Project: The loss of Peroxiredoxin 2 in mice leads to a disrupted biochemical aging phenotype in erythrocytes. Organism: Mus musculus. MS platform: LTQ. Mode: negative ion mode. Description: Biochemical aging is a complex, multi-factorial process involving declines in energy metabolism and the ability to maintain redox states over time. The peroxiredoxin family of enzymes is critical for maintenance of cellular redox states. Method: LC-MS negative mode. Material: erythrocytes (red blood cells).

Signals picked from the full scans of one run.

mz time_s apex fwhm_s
371.1 230 9.9e2 3
324.7 230 9.9e2 5
272.2 230 1.5e3 4
562.0 230 1.1e3 11
345.9 230 1.0e3 7
480.8 230 9.9e2 3
418.6 230 2.2e3 6
206.3 230 1.7e3 4
311.2 230 1.5e3 11
300.4 230 1.5e3 3
388.7 230 1.1e3 4
395.2 230 1.1e3 9
574.7 230 9.9e2 5
525.6 230 9.8e2 6
250.2 231 2.7e3 1
443.0 231 1.2e3 3
332.7 231 1.1e3 12
402.7 231 1.0e3 4
666.4 231 1.2e3 4
599.1 231 1.1e3 2
386.4 231 1.0e3 6
286.3 232 1.9e3 6
235.1 232 1.3e3 4
637.8 232 1.0e3 6
396.4 233 1.7e3 8
373.4 233 1.6e3 5
264.3 233 1.6e3 13
620.3 233 1.1e3 2
384.3 233 1.8e3 2
156.3 233 1.7e3 8
286.7 233 1.7e3 10
341.0 233 1.2e3 2
501.7 233 1.2e3 3
120.4 234 3.0e3 4
341.3 234 1.2e3 5
339.1 234 1.2e3 14
472.8 234 1.0e3 4
266.3 234 1.4e3 6
454.6 234 1.3e3 4
457.7 234 1.2e3 7
